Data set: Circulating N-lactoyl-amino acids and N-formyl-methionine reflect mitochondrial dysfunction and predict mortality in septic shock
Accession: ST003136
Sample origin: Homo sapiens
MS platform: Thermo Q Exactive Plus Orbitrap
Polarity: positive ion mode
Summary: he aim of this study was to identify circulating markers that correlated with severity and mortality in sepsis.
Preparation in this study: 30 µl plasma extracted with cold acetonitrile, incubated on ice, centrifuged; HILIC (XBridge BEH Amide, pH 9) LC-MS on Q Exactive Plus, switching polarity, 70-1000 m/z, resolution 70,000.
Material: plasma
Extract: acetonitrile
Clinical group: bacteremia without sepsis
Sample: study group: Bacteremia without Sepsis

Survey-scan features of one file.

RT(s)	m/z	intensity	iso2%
241	554.144	2.9e5	-
241	276.975	2.6e5	-
241	143.072	1.8e5	-
241	225.124	1.0e5	-
241	349.118	5.6e4	-
243	265.035	1.7e5	-
243	158.084	1.5e5	-
244	157.076	5.5e5	-
244	115.054	4.1e5	-
244	189.068	4.0e5	-
244	679.222	3.1e5	-
244	219.076	3.0e5	-
244	525.330	2.3e5	-
244	338.149	2.2e5	-
244	199.001	2.2e5	-
244	467.152	1.1e5	-
244	370.096	8.9e4	-
245	130.065	1.5e6	-
245	206.095	1.4e6	-
245	431.169	1.3e6	-
245	390.122	1.2e6	-
245	170.060	8.1e5	-
245	117.057	6.2e5	-
245	166.074	5.9e5	-
245	329.159	5.5e5	-
245	143.073	5.1e5	-
245	569.270	4.5e5	-
245	475.133	4.3e5	-
245	142.065	4.0e5	-
245	74.023	3.1e5	-
245	138.055	2.9e5	-
245	701.204	2.7e5	-
245	453.151	2.3e5	-
245	160.076	2.3e5	-
245	304.212	2.2e5	-
245	221.092	2.1e5	-
245	311.149	2.1e5	-
245	203.081	2.0e5	-
245	176.128	2.0e5	-
245	228.076	2.0e5	-
245	285.144	1.8e5	-
245	365.180	1.2e5	-
245	97.040	1.0e5	-
246	387.162	1.4e6	-
246	530.259	6.2e5	-
246	477.213	3.7e5	-
246	79.054	3.3e5	-
246	347.170	2.7e5	-
246	105.070	2.4e5	-
246	259.049	1.9e5	-
246	758.568	1.8e5	-
246	153.127	1.6e5	-
246	317.161	1.4e5	-
246	417.165	1.3e5	-
246	312.155	9.8e4	-
247	77.038	9.2e5	-
247	207.113	8.4e5	-
247	158.117	6.8e5	-
247	93.070	6.2e5	-
247	102.046	5.0e5	-
247	148.076	4.7e5	-
247	413.181	4.0e5	-
247	167.260	3.8e5	-
247	119.073	3.3e5	-
247	104.062	3.2e5	-
247	435.163	2.5e5	-
247	479.127	2.2e5	-
247	130.097	2.1e5	-
247	301.118	1.9e5	-
247	74.071	1.9e5	-
247	285.123	1.5e5	-
247	583.254	1.5e5	-
247	78.046	1.5e5	-
247	104.049	1.3e5	-
247	150.055	1.1e5	-
247	380.256	9.6e4	-
248	253.056	1.5e6	-
248	247.048	1.3e6	-
248	163.086	5.7e5	-
248	183.076	4.7e5	-
248	174.055	4.5e5	-
248	85.028	3.3e5	-
248	175.079	3.1e5	-
248	483.122	2.2e5	-
248	307.026	1.4e5	-
248	794.467	1.4e5	-
248	99.067	1.3e5	-
249	130.050	8.3e5	-
249	339.166	7.2e5	-
249	485.203	7.1e5	-
249	489.198	4.4e5	-
249	79.054	2.5e5	-
249	275.124	2.3e5	-
249	325.077	2.3e5	-
249	436.122	2.1e5	-
249	371.123	2.0e5	-
249	214.143	1.7e5	-
249	314.149	1.6e5	-
249	236.171	1.4e5	-
249	760.583	1.1e5	-
